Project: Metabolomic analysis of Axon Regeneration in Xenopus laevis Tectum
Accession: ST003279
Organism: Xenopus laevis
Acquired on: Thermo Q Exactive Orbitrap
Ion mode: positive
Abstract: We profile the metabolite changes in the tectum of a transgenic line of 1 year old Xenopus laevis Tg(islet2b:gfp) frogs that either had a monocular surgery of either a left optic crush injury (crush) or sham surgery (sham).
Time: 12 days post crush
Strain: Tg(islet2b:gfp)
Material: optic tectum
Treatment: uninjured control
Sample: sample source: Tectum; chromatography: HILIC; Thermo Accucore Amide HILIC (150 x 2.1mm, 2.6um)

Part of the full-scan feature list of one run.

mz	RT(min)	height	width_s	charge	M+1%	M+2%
102.1280	5.33	7.2e6	4	-	-	-
284.3304	5.33	7.0e6	4	1	19	2
81.0452	5.33	5.2e6	8	-	-	-
90.9771	5.33	4.6e6	4	-	-	-
113.1074	5.33	3.8e6	4	1	6	-
116.1071	5.33	3.2e6	4	1	8	-
118.1227	5.33	2.6e6	4	-	-	-
166.1071	5.33	2.4e6	4	1	7	7
158.9638	5.33	1.8e6	4	-	-	-
118.0863	5.33	1.5e6	4	-	-	-
106.9508	5.33	1.3e6	4	-	-	-
232.1150	5.33	1.2e6	4	1	9	-
182.0856	5.33	1.1e6	4	-	-	-
273.1665	5.33	1.1e6	4	1	13	-
203.2227	5.33	9.5e5	4	-	-	-
137.1185	5.33	9.4e5	4	-	-	-
172.9794	5.33	9.2e5	10	-	-	-
174.9377	5.33	8.9e5	4	-	-	-
150.0581	5.33	8.5e5	4	-	-	-
111.0918	5.33	8.3e5	4	-	-	-
242.9248	5.33	7.3e5	4	-	-	-
176.1642	5.33	7.2e5	4	-	-	-
332.3302	5.33	6.4e5	4	-	-	-
217.1042	5.33	6.4e5	4	1	7	-
91.1136	5.33	6.4e5	4	-	-	-
215.1250	5.33	6.1e5	4	-	-	-
166.0860	5.33	6.1e5	4	-	-	-
255.1560	5.33	5.9e5	8	1	11	-
256.2992	5.33	5.8e5	4	1	18	-
265.1111	5.33	5.7e5	8	-	-	-
120.1019	5.33	5.6e5	4	-	-	-
207.2063	5.33	5.5e5	4	-	-	-
79.9901	5.35	6.9e6	5	-	-	-
105.0425	5.39	1.7e7	12	1	11	-
105.0424	5.40	4.0e7	5	1	4	-
74.0970	5.40	2.8e7	4	-	-	-
79.9902	5.40	1.1e7	5	1	2	10
284.3304	5.40	5.9e6	4	1	21	-
132.0030	5.40	3.0e6	4	1	4	-
104.1053	5.40	2.8e6	4	-	-	-
113.1074	5.40	2.7e6	4	1	9	-
116.1070	5.40	2.0e6	4	-	-	-
226.9509	5.40	1.9e6	4	-	-	-
104.1048	5.40	1.6e6	4	-	-	-
90.9770	5.40	1.6e6	6	-	-	-
166.1071	5.40	1.5e6	5	-	-	-
116.0707	5.40	1.4e6	6	1	5	-
158.9637	5.40	1.3e6	3	-	-	-
121.0161	5.40	1.2e6	8	1	6	-
118.0863	5.40	1.0e6	4	-	-	-
232.1150	5.40	9.6e5	4	-	-	-
242.9248	5.40	9.0e5	4	-	-	-
273.1665	5.40	8.0e5	4	-	-	-
104.1351	5.40	7.7e5	5	-	-	-
203.2226	5.40	7.6e5	4	-	-	-
104.1099	5.40	7.1e5	4	-	-	-
146.0185	5.40	6.6e5	4	-	-	-
111.0918	5.40	6.4e5	4	-	-	-
182.0856	5.40	5.7e5	6	-	-	-
313.1976	5.40	5.6e5	4	-	-	-
174.9376	5.40	5.5e5	4	-	-	-
199.9901	5.40	5.5e5	4	-	-	-
74.0970	5.46	1.5e7	6	-	-	-
105.1105	5.46	1.1e7	7	-	-	-
79.9902	5.46	2.6e6	5	-	-	-
104.1071	5.53	9.9e7	3	1	7	-
105.0424	5.53	1.5e7	6	-	-	-
104.1071	5.54	1.4e8	4	1	5	-
74.0969	5.54	9.3e6	4	1	5	-
121.0162	5.54	8.2e5	3	-	-	-
226.9509	5.58	1.2e6	6	1	4	-
116.0706	5.58	6.8e5	7	-	-	-
113.1074	5.58	5.8e5	6	1	10	-
166.1070	5.58	5.6e5	6	-	-	-
284.3304	5.60	2.7e6	6	1	19	-
90.9770	5.60	6.1e5	4	-	-	-
105.0425	5.61	2.3e6	5	-	-	-
104.1071	5.67	1.2e8	3	-	-	-
105.0424	5.67	1.6e7	4	1	5	-
74.0969	5.67	1.0e7	4	1	4	-
79.9902	5.67	2.9e6	4	1	2	9
285.3336	5.67	5.4e5	4	1	10	-
104.1071	5.72	2.2e7	4	-	-	-
74.0969	5.72	2.2e6	7	-	-	-
104.1071	5.75	9.8e6	4	-	-	-
105.0424	5.75	2.6e6	4	-	-	-
105.0424	5.77	3.0e6	4	-	-	-
105.0424	5.84	2.8e6	4	-	-	-
104.1071	5.93	1.4e7	4	1	5	-
105.0424	5.93	2.7e6	7	-	-	-
74.0969	5.94	7.2e5	7	-	-	-
104.1071	6.00	4.5e6	12	-	-	-
105.0425	6.00	1.4e6	8	-	-	-
104.1071	6.03	3.9e6	5	-	-	-
104.1071	6.19	1.8e6	8	1	1	1
104.1071	6.21	6.1e6	4	1	0	-
105.0424	6.21	1.6e6	6	1	4	-
104.1071	6.36	6.3e5	4	-	-	-
104.1072	6.43	9.0e5	6	-	-	-
104.1071	6.52	8.4e5	5	-	-	-
104.1071	6.62	2.3e6	9	-	-	-
104.1071	6.68	1.1e6	6	1	8	-
104.1071	6.76	1.0e6	13	1	2	-
104.1071	6.82	3.2e6	8	1	0	-
104.1071	7.03	7.3e5	3	-	-	-
104.1071	7.10	2.2e6	4	1	0	-
104.1071	7.17	1.7e6	9	-	-	-
104.1071	7.25	1.9e6	9	1	5	-
104.1071	7.43	5.9e5	6	-	-	-
104.1071	7.48	1.4e6	4	-	-	-
104.1071	7.83	1.7e6	5	-	-	-
104.1071	8.25	1.6e6	3	1	9	-
104.1071	8.32	1.6e6	6	-	-	-
104.1071	8.37	2.2e6	3	1	0	-
104.1071	8.39	3.1e6	4	1	0	-
105.0425	8.39	1.0e6	7	1	4	-
104.1072	8.40	1.7e6	4	1	0	1
104.1071	8.44	1.8e6	6	-	-	-
104.1071	8.58	6.3e5	5	-	-	-
105.0424	8.72	8.6e5	4	1	4	-
104.1071	8.88	1.2e6	8	-	-	-
104.1071	9.52	6.9e5	4	-	-	-
104.1071	9.92	9.9e5	4	1	7	-
104.1071	10.31	1.1e6	4	1	6	-
104.1071	10.92	1.2e6	9	1	5	-
105.0424	10.95	5.4e5	4	1	7	-
104.1071	11.34	7.7e5	4	1	15	-
105.0424	11.37	1.4e6	4	1	4	-
104.1071	11.42	7.0e5	4	-	-	-
74.0970	11.58	6.1e5	4	1	4	-
105.0424	11.70	1.2e6	3	1	4	-
104.1071	11.72	7.4e5	4	1	13	-
104.1071	11.81	7.9e5	6	-	-	-
104.1072	11.88	1.0e6	5	-	-	-
104.1071	11.93	6.8e6	4	1	0	-
74.0969	11.93	2.3e6	4	1	4	-
113.1073	11.93	6.3e5	4	1	7	-
284.3302	11.93	6.0e5	6	1	21	2
83.0608	11.93	5.7e5	4	1	4	-
104.1071	11.95	3.1e6	4	1	0	-
74.0969	12.05	6.8e5	6	-	-	-
104.1072	12.23	2.9e6	5	1	0	-
104.1071	12.24	1.9e6	6	1	0	-
104.1071	12.50	2.5e6	6	-	-	-
284.3302	12.54	8.2e5	4	1	20	2
104.1071	12.63	1.7e6	4	-	-	-
284.3302	12.63	1.0e6	4	1	19	2
104.1072	12.68	4.8e6	8	1	0	-
104.1071	12.80	3.4e6	5	1	0	-
104.1072	12.82	8.4e6	3	1	0	-
74.0970	12.82	1.7e6	6	-	-	-
284.3303	12.82	1.3e6	8	1	20	-
102.0915	12.82	9.8e5	4	-	-	-
104.1071	12.85	2.2e6	7	1	1	1
105.0424	12.89	7.1e5	4	-	-	-
104.1071	12.92	1.0e7	5	1	0	-
105.0424	12.92	1.2e6	4	1	4	-
104.1071	12.94	9.3e6	3	1	0	-
104.1071	12.99	2.1e6	3	-	-	-
104.1071	13.05	1.8e7	6	1	0	-
74.0970	13.05	3.6e6	4	1	5	-
284.3303	13.05	3.2e6	5	1	19	2
105.0424	13.05	1.4e6	4	1	4	-
105.1105	13.05	9.5e5	5	1	2	-
332.3301	13.05	9.0e5	5	1	24	3
102.1279	13.05	5.8e5	6	1	8	-
88.1125	13.05	5.4e5	5	1	6	-
203.1749	13.05	5.4e5	5	1	11	-
104.1072	13.08	1.6e7	4	1	0	-
104.1071	13.20	8.0e6	6	1	5	-
284.3303	13.20	4.0e6	7	-	-	-
74.0969	13.20	1.9e6	4	-	-	-
102.0915	13.20	9.9e5	4	-	-	-
86.0968	13.20	9.1e5	3	-	-	-
105.0424	13.20	6.7e5	4	-	-	-
298.3096	13.20	6.5e5	7	-	-	-
282.3147	13.20	5.5e5	7	1	18	-
104.1072	13.25	2.7e7	4	-	-	-
74.0970	13.25	4.4e6	10	1	5	-
332.3301	13.25	1.1e6	7	-	-	-
285.3336	13.25	8.0e5	7	-	-	-
102.1280	13.25	7.0e5	4	1	6	4
203.1749	13.25	5.3e5	7	1	11	-
104.1071	13.31	4.0e6	4	-	-	-
104.1072	13.36	4.4e6	5	-	-	-
104.1071	13.43	4.1e6	4	1	0	-
104.1071	13.46	2.3e6	7	1	0	-
104.1071	13.60	3.0e6	14	1	0	1
104.1071	13.62	8.1e6	4	1	0	-
74.0969	13.62	1.5e6	4	1	5	-
105.0424	13.62	7.3e5	4	1	4	-
104.1071	13.83	4.0e6	5	1	0	-
74.0969	13.83	5.9e5	13	-	-	-
104.1071	13.85	2.2e6	3	1	0	-
104.1071	13.94	2.1e6	4	-	-	-
104.1071	13.95	2.9e6	4	-	-	-
104.1071	13.99	1.8e6	3	1	14	-
74.0969	13.99	6.0e5	4	-	-	-
104.1072	14.01	4.8e6	4	1	5	-
86.0968	14.06	6.4e5	6	-	-	-
104.1072	14.09	1.7e7	5	-	-	-
74.0970	14.09	3.2e6	4	1	4	-
284.3304	14.09	1.7e6	4	1	20	2
104.1071	14.18	5.2e6	3	1	5	-
74.0969	14.20	8.9e5	5	-	-	-
104.1071	14.21	2.8e6	4	1	10	-
104.1072	14.28	2.8e7	3	-	-	-
74.0970	14.28	4.4e6	4	1	5	-
88.1125	14.28	9.4e5	3	1	6	-
104.1071	14.35	3.3e7	3	-	-	-
86.0968	14.35	4.8e6	3	1	6	-
74.0969	14.35	4.8e6	4	-	-	-
102.0915	14.35	2.9e6	3	-	-	-
105.0425	14.35	2.6e6	3	1	6	-
88.1124	14.35	1.1e6	3	-	-	-
83.0608	14.35	1.0e6	3	-	-	-
79.9902	14.35	7.6e5	3	-	-	-
284.3303	14.37	8.1e6	3	1	19	2
332.3302	14.37	2.4e6	3	1	23	2
113.1074	14.37	2.4e6	3	1	6	-
146.1172	14.37	2.0e6	3	1	8	1
298.3096	14.37	1.6e6	3	1	20	-
203.1750	14.37	1.4e6	3	1	9	-
352.1814	14.37	1.3e6	3	1	22	2
273.1664	14.37	1.2e6	3	1	12	-
279.0926	14.37	1.2e6	3	1	20	-
282.3147	14.37	1.2e6	3	1	19	5
304.2990	14.37	1.0e6	3	1	22	-
132.1017	14.37	9.7e5	3	1	7	6
118.1227	14.37	8.9e5	3	1	7	-
167.1539	14.37	8.6e5	3	1	10	16
111.0918	14.37	7.8e5	3	-	-	-
256.2991	14.37	7.6e5	3	1	18	-
300.3253	14.37	7.3e5	3	1	20	-
305.1562	14.37	7.0e5	3	1	12	-
144.9819	14.37	6.6e5	4	-	-	-
263.0882	14.37	6.4e5	3	1	19	5
155.1442	14.37	6.3e5	3	1	6	-
261.1302	14.37	6.2e5	3	1	10	-
217.1042	14.37	6.2e5	3	1	10	-
125.1072	14.37	6.1e5	4	1	7	-
360.3614	14.37	5.9e5	3	1	26	-
313.1976	14.37	5.5e5	3	1	18	-
116.1070	14.37	5.4e5	3	1	7	-
83.0608	14.42	1.4e6	3	1	5	-
79.9902	14.42	5.7e5	3	-	-	-
284.3303	14.44	4.0e6	3	1	20	-
105.1105	14.44	3.5e6	3	1	2	-
105.0425	14.44	3.0e6	3	1	5	-
88.1125	14.44	2.6e6	3	1	5	-
113.1074	14.44	2.0e6	3	-	-	-
332.3302	14.44	1.2e6	3	1	24	-
102.1280	14.44	1.1e6	3	1	7	10
146.1172	14.44	1.0e6	3	-	-	-
203.1750	14.44	9.3e5	3	-	-	-
111.0918	14.44	8.4e5	3	1	6	-
298.3096	14.44	7.4e5	3	1	22	-
87.1002	14.44	5.9e5	3	-	-	-
282.3148	14.44	5.5e5	3	-	-	-
104.1071	14.51	9.0e6	4	1	5	-
104.1072	14.58	1.1e7	3	1	0	-
102.0916	14.58	1.1e6	5	-	-	-
105.0425	14.58	7.3e5	4	1	4	-
113.1074	14.60	6.8e5	4	-	-	-
104.1071	14.63	6.4e6	7	1	5	-
104.1072	14.69	2.1e7	3	1	0	-
284.3304	14.69	5.0e6	4	1	21	2
74.0970	14.69	3.7e6	4	1	4	-
86.0968	14.69	3.6e6	4	1	5	-
102.0916	14.69	2.4e6	4	1	5	2
146.1173	14.69	1.7e6	4	1	7	2
332.3303	14.69	1.5e6	4	1	25	2
105.1105	14.69	1.2e6	4	1	2	-
203.1750	14.69	1.2e6	4	1	12	-
298.3097	14.69	1.1e6	4	1	19	-
279.0926	14.69	9.9e5	4	1	18	-
352.1816	14.69	9.4e5	4	1	24	2
132.1017	14.69	8.8e5	4	1	8	6
105.0425	14.69	8.7e5	4	-	-	-
111.0918	14.69	8.6e5	4	1	6	-
273.1665	14.69	8.6e5	4	1	14	-
282.3148	14.69	7.8e5	4	1	19	-
118.1227	14.69	7.5e5	4	1	7	-
88.1125	14.69	7.0e5	4	1	4	-
304.2991	14.69	6.5e5	4	1	25	-
167.1540	14.69	6.0e5	4	1	10	17
144.9819	14.69	5.6e5	4	1	5	45
104.1072	14.81	2.7e7	4	1	0	-
86.0968	14.81	4.7e6	5	-	-	-
74.0970	14.81	4.4e6	5	1	5	-
105.0425	14.81	2.0e6	4	1	4	-
284.3303	14.81	1.8e6	4	1	19	-
105.1105	14.81	1.4e6	4	1	3	-
88.1125	14.81	1.0e6	4	1	5	-
113.1073	14.84	6.0e5	4	-	-	-
104.1071	14.86	5.5e6	4	-	-	-
104.1072	14.93	7.3e7	4	-	-	-
284.3305	14.93	4.5e6	4	1	21	2
113.1074	14.93	3.8e6	4	1	6	-
88.1125	14.93	2.8e6	4	1	6	-
111.0918	14.93	1.6e6	4	1	7	-
332.3303	14.93	1.4e6	4	1	24	3
83.0609	14.93	1.3e6	4	1	6	-
102.1280	14.93	1.3e6	4	1	6	-
146.1173	14.93	1.1e6	4	1	8	2
352.1816	14.93	9.1e5	4	1	21	-
203.1751	14.93	8.8e5	4	1	11	-
298.3097	14.93	8.1e5	4	1	18	-
87.1002	14.93	7.1e5	4	-	-	-
75.1003	14.93	7.1e5	4	-	-	-
279.0927	14.93	6.9e5	4	1	16	-
79.9902	14.93	6.9e5	4	-	-	-
273.1665	14.93	6.6e5	4	1	14	-
282.3148	14.93	5.9e5	4	1	20	-
97.0764	14.93	5.8e5	4	1	6	-
132.1018	14.93	5.6e5	4	-	-	-
304.2991	14.93	5.6e5	4	1	20	-
95.0607	14.93	5.5e5	4	-	-	-
